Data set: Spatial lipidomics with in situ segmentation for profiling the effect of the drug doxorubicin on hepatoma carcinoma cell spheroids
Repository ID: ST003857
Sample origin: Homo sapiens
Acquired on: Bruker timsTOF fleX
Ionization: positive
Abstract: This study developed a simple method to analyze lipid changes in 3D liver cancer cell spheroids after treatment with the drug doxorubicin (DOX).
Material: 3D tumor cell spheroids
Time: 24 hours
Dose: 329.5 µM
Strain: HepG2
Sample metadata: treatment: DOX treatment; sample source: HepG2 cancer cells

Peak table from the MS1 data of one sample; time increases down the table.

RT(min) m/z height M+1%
15.24 760.576 1.8e4 47
15.24 786.591 1.3e4 50
15.24 273.036 1.3e4 -
15.24 732.545 1.3e4 45
15.24 758.560 8.0e3 -
15.24 754.526 6.0e3 41
15.24 395.111 4.8e3 -
15.24 780.542 4.0e3 47
15.24 782.557 9.7e3 49
15.24 808.573 6.9e3 56
15.28 395.111 6.0e3 16
15.28 527.152 4.9e3 23
15.30 433.233 5.2e3 30
15.30 732.544 1.1e4 43
15.30 361.967 8.4e3 40
15.30 245.041 3.8e3 -
15.30 787.594 3.7e3 61
15.30 239.103 4.7e3 -
15.30 527.151 4.8e3 -
15.30 395.111 7.8e3 15
15.30 261.084 3.8e3 13
15.33 273.036 1.5e4 17
15.33 782.557 7.1e3 45
15.34 273.036 1.5e4 21
15.34 760.575 1.3e4 44
15.35 808.573 5.7e3 48
15.36 786.591 1.1e4 47
15.36 754.526 4.4e3 -
15.36 758.560 7.8e3 44
15.36 395.111 5.3e3 -
15.40 247.085 3.9e3 17
15.40 361.967 7.6e3 39
15.40 433.233 4.0e3 39
15.42 395.111 7.9e3 -
15.42 273.036 1.8e4 17
15.45 782.557 7.8e3 49
15.45 808.573 6.1e3 47
15.45 395.111 5.4e3 16
15.45 754.526 4.3e3 50
15.45 273.036 1.9e4 17
15.45 786.591 1.4e4 -
15.45 732.545 1.2e4 -
15.45 761.579 7.4e3 29
15.46 733.548 5.4e3 -
15.46 758.560 9.3e3 -
15.46 787.595 6.6e3 -
15.47 760.575 1.7e4 -
15.47 759.563 4.9e3 -
15.51 395.111 7.4e3 16
15.51 261.084 3.9e3 14
15.53 273.036 1.2e4 18
15.53 535.090 6.8e3 19
15.55 782.557 8.9e3 41
15.55 808.573 7.1e3 -
15.55 754.526 5.5e3 43
15.55 760.575 1.8e4 43
15.55 273.036 1.7e4 17
15.55 732.544 1.3e4 47
15.56 361.967 3.7e3 -
15.56 786.591 1.4e4 46
15.56 758.560 1.0e4 47
15.56 780.542 4.5e3 -
15.59 527.152 4.6e3 18
15.60 261.084 3.8e3 11
15.61 395.111 7.9e3 14
15.61 283.066 4.0e3 11
15.63 184.070 1.3e4 -
15.63 760.575 1.3e4 46
15.63 273.036 9.7e3 -
15.63 732.545 7.4e3 47
15.63 786.591 6.5e3 48
15.63 758.560 5.1e3 42
15.63 782.557 6.3e3 46
15.64 782.557 7.5e3 42
15.64 754.526 4.4e3 -
15.65 184.070 1.8e4 6
15.65 760.575 1.3e4 46
15.65 732.544 1.1e4 47
15.65 786.590 1.0e4 49
15.65 758.560 8.2e3 47
15.65 273.036 1.5e4 18
15.65 361.967 4.0e3 30
15.65 808.573 6.0e3 51
15.67 273.036 1.3e4 16
15.70 395.111 8.8e3 12
15.70 527.151 4.2e3 24
15.70 283.066 4.2e3 9
15.70 261.084 4.1e3 10
15.71 273.036 1.1e4 -
15.72 184.070 1.8e4 7
15.72 760.575 1.5e4 47
15.72 273.036 1.4e4 14
15.72 786.591 9.3e3 45
15.72 732.545 9.0e3 45
15.72 758.560 5.1e3 47
15.72 361.967 3.8e3 -
15.73 782.557 7.9e3 -
15.73 808.573 4.4e3 52
15.73 754.526 4.0e3 38
15.74 758.560 6.8e3 50
